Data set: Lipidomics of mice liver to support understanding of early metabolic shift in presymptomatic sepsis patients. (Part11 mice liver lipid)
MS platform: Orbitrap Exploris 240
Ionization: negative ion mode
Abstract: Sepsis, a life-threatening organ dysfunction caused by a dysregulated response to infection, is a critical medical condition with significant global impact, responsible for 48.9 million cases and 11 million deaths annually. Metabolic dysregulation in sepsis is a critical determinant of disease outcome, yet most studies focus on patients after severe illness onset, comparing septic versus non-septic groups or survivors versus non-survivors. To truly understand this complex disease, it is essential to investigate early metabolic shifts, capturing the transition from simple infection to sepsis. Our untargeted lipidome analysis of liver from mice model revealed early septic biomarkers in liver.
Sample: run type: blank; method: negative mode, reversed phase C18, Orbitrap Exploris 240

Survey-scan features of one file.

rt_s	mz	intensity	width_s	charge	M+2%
133	784.765	4.0e4	5	-	-
133	512.167	3.9e4	5	-	-
133	496.103	3.7e4	5	-	-
133	392.888	3.5e4	17	-	-
133	391.031	3.1e4	26	-	-
133	348.984	2.9e4	8	-	-
133	210.884	2.9e4	9	-	-
133	572.848	2.7e4	7	-	-
134	565.282	4.0e4	3	-	-
134	284.950	3.7e4	32	-	-
135	295.043	5.4e4	19	-	-
136	342.051	4.7e4	54	-	-
136	758.765	3.3e4	7	-	-
137	269.933	2.8e4	23	-	-
137	355.028	2.9e4	21	-	-
138	324.758	3.2e4	7	-	-
138	201.848	2.8e4	8	-	-
139	590.834	4.5e4	49	-	-
139	634.820	3.1e4	32	-	-
140	309.860	2.7e4	40	-	-
141	589.975	6.1e4	3	-	-
141	225.798	5.3e4	6	-	-
141	575.109	3.8e4	3	-	-
141	549.090	3.7e4	6	-	-
141	200.859	3.5e4	7	-	-
141	627.067	2.6e4	4	-	-
141	257.955	4.9e4	56	-	-
141	334.939	4.5e4	43	-	-
141	648.791	2.9e4	21	-	-
143	436.817	3.1e4	15	-	-
144	203.978	4.5e4	21	-	-
144	302.899	2.6e4	37	-	-
144	234.761	8.0e4	24	-	-
144	623.090	6.0e4	4	-	-
144	259.816	4.7e4	49	-	-
144	438.864	3.4e4	13	-	-
144	253.773	3.3e4	26	-	-
144	718.780	3.2e4	22	-	-
144	297.004	2.6e4	23	-	-
145	652.105	3.2e4	4	-	-
146	630.803	2.8e4	14	-	-
146	344.935	2.8e4	7	-	-
146	674.798	2.7e4	8	-	-
147	758.765	3.2e4	38	-	-
148	606.809	2.7e4	9	-	-
149	842.732	2.7e4	23	-	-
150	528.863	4.9e4	26	-	-
150	547.092	3.2e4	5	-	-
151	218.817	4.2e4	30	-	-
151	263.852	2.9e4	51	-	-
153	424.843	3.6e4	14	-	-
153	219.950	3.2e4	27	-	-
154	253.960	3.6e4	45	-	-
154	562.816	2.6e4	24	-	-
155	230.766	6.0e4	47	-	-
155	607.059	3.2e4	4	-	-
155	217.850	2.9e4	37	-	-
156	313.968	4.2e4	12	-	-
156	436.816	2.6e4	18	-	-
157	365.884	7.6e4	5	-	-
157	227.796	7.5e4	4	-	-
157	482.810	6.6e4	5	-	-
157	361.889	6.3e4	3	-	-
157	489.829	6.2e4	13	-	-
157	303.939	5.9e4	49	-	-
157	239.903	5.3e4	6	-	-
157	230.843	4.9e4	8	-	-
157	201.802	4.3e4	11	-	-
157	305.936	4.2e4	15	-	-
157	421.841	3.8e4	5	-	-
157	433.871	3.8e4	5	-	-
157	231.871	3.5e4	51	-	-
157	273.827	3.5e4	5	-	-
157	275.824	3.3e4	6	-	-
157	339.916	3.3e4	16	-	-
157	205.988	3.3e4	6	-	-
157	304.870	3.1e4	3	-	-
157	252.927	3.1e4	35	-	-
157	241.946	3.1e4	11	-	-
157	625.803	2.7e4	14	-	-
158	212.911	7.6e4	7	-	-
158	263.889	5.0e4	34	-	-
158	557.816	4.4e4	14	-	-
158	221.889	4.0e4	12	-	-
158	468.150	3.6e4	3	-	-
158	547.092	3.5e4	3	-	-
158	341.913	2.9e4	28	-	-
158	429.877	2.9e4	7	-	-
160	242.852	3.5e4	45	-	-
160	619.786	3.4e4	40	-	-
160	220.845	3.1e4	34	-	-
160	449.846	2.6e4	14	-	-
162	212.946	4.3e4	8	-	-
162	312.857	2.9e4	55	-	-
162	222.985	5.8e4	48	-	-
163	458.839	2.7e4	16	-	-
164	326.755	2.6e4	42	-	-
164	222.842	2.6e4	19	-	-
165	366.911	4.2e4	53	-	-
166	544.838	2.7e4	18	-	-
